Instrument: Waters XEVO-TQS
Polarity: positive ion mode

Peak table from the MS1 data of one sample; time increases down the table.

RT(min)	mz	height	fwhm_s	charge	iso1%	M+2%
6.30	579.340	9.9e7	6	-	-	-
6.30	556.932	9.9e7	6	-	-	-
6.30	558.084	9.5e7	6	-	-	-
6.30	579.660	9.4e7	6	-	-	-
6.30	579.724	9.4e7	6	-	-	-
6.30	834.529	9.3e7	6	-	-	-
6.30	536.188	8.7e7	6	-	-	-
6.30	657.640	8.6e7	8	-	-	-
6.30	492.331	8.4e7	8	-	-	-
6.30	579.788	8.1e7	6	-	-	-
6.30	657.704	7.6e7	8	-	-	-
6.30	470.370	6.5e7	6	-	-	-
6.30	580.044	5.8e7	6	-	-	-
6.30	623.516	4.3e7	14	-	-	-
6.30	623.452	4.0e7	10	-	-	-
6.30	623.580	3.7e7	10	-	-	-
6.30	623.388	3.6e7	10	-	-	-
6.30	623.324	3.5e7	10	-	-	-
6.41	144.957	5.3e7	12	-	-	-
6.41	144.765	4.9e7	12	-	-	-
6.41	145.021	4.8e7	12	-	-	-
6.41	145.085	4.3e7	12	-	-	-
6.41	145.277	3.1e7	12	-	-	-
6.41	146.814	2.2e7	10	-	-	-
6.41	146.942	2.2e7	10	-	-	-
6.41	146.622	2.0e7	12	-	-	-
6.41	279.114	2.0e7	31	-	-	-
6.41	279.050	2.0e7	29	-	-	-
6.41	146.878	1.9e7	12	-	-	-
6.41	146.686	1.9e7	10	-	-	-
6.41	146.558	1.8e7	10	-	-	-
6.41	147.262	1.7e7	10	-	-	-
6.41	146.494	1.6e7	10	-	-	-
6.41	99.679	1.4e7	8	-	-	-
6.41	327.458	1.2e7	10	-	-	-
6.44	145.213	4.0e7	12	-	-	-
6.44	147.070	2.3e7	12	-	-	-
6.44	147.134	2.1e7	10	-	-	-
6.44	145.341	2.0e7	10	-	-	-
6.44	146.430	1.1e7	10	-	-	-
